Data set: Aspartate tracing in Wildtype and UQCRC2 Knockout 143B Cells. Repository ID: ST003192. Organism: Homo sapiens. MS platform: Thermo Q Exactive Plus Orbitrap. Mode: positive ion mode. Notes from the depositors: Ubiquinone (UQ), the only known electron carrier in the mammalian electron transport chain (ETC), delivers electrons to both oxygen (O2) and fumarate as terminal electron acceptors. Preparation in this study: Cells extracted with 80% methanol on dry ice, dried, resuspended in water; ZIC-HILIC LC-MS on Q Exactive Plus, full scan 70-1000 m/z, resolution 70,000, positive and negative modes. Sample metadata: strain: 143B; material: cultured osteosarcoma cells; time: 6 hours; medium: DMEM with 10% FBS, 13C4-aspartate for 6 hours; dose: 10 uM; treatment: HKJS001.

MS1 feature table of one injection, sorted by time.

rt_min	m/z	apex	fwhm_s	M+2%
15.57	211.133	3.5e4	28	-
15.57	233.173	3.3e4	20	-
15.57	147.117	3.3e4	32	-
15.57	309.094	3.2e4	38	-
15.57	287.241	3.1e4	9	-
15.57	82.066	3.0e4	35	-
15.60	212.149	3.3e4	13	-
15.60	155.118	2.6e4	7	-
15.65	162.091	3.6e4	130	-
15.65	402.321	2.7e4	20	-
15.67	134.118	3.2e4	19	-
15.67	269.247	2.9e4	7	-
15.67	117.070	2.5e4	10	-
15.69	214.180	3.4e4	10	-
15.69	181.086	2.8e4	39	-
15.69	262.180	2.7e4	13	-
15.72	185.082	3.8e4	10	-
15.72	210.149	3.1e4	35	-
15.72	252.144	3.1e4	34	-
15.74	171.157	5.3e4	10	-
15.74	236.164	3.4e4	26	-
15.77	115.954	3.7e4	10	-
15.77	255.195	3.5e4	15	-
15.77	760.218	3.1e4	20	-
15.77	335.278	2.9e4	7	-
15.77	146.154	2.6e4	31	-
15.79	179.106	3.6e4	70	-
15.79	103.087	2.9e4	45	-
15.82	221.117	3.8e4	35	-
15.82	141.138	3.5e4	63	-
15.82	101.071	3.0e4	17	-
15.82	220.206	3.0e4	29	-
15.82	122.060	2.7e4	17	-
15.82	237.221	2.7e4	20	-
15.84	145.097	3.9e4	45	-
15.84	220.169	3.4e4	23	-
15.84	212.109	3.2e4	39	-
15.84	115.075	2.6e4	15	-
15.84	214.159	2.6e4	28	-
15.84	127.123	2.4e4	6	-
15.86	148.060	5.0e4	9	-
15.86	280.104	3.6e4	44	-
15.89	171.101	6.2e4	67	-
15.89	211.096	3.4e4	39	-
15.89	219.174	3.3e4	41	-
15.89	420.331	3.2e4	29	-
15.91	102.055	4.4e4	32	-
15.94	171.156	5.7e4	10	-
15.94	126.128	3.7e4	23	-
15.94	115.131	3.7e4	96	-
15.94	164.070	3.4e4	28	-
15.94	178.086	3.2e4	23	-
15.94	213.148	2.9e4	32	-
15.96	215.153	2.3e5	16	-
15.96	140.070	3.7e4	20	-
15.96	141.983	2.8e4	19	-
15.99	227.164	2.8e4	38	-
16.01	162.091	4.0e4	31	-
16.01	179.106	3.9e4	20	-
16.01	99.092	2.6e4	9	-
16.03	243.185	4.9e4	12	-
16.03	198.112	3.7e4	9	-
16.06	185.082	4.1e4	32	-
16.06	166.107	3.2e4	15	-
16.06	89.082	2.6e4	12	-
16.08	171.156	5.7e4	7	-
16.08	282.279	4.2e4	29	-
16.11	214.159	3.0e4	15	-
16.11	165.102	2.9e4	13	-
16.13	173.156	4.9e4	95	-
16.13	101.108	3.6e4	20	-
16.13	159.157	3.4e4	17	-
16.13	136.087	3.1e4	13	-
16.13	251.185	2.9e4	13	-
16.16	198.128	3.1e4	9	-
16.16	221.017	2.8e4	15	-
16.16	299.258	2.7e4	9	-
16.18	137.025	3.6e4	66	-
16.18	220.206	2.9e4	15	-
16.18	254.160	2.9e4	17	-
16.18	159.065	2.8e4	19	-
16.18	221.153	2.6e4	13	-
16.18	270.242	2.6e4	7	-
16.18	225.148	2.5e4	19	-
16.21	210.149	3.4e4	17	-
16.21	175.112	3.2e4	22	-
16.21	82.066	3.0e4	9	-
16.21	132.081	2.7e4	12	-
16.23	316.284	4.5e4	12	-
16.25	294.206	3.1e4	13	-
16.25	103.087	2.7e4	25	-
16.28	181.059	4.4e4	9	-
16.28	173.165	3.4e4	22	-
16.28	99.092	2.9e4	9	-
16.28	89.025	2.8e4	20	-
16.33	147.117	3.0e4	15	-
16.35	247.226	3.1e4	13	-
16.35	146.154	2.6e4	13	-
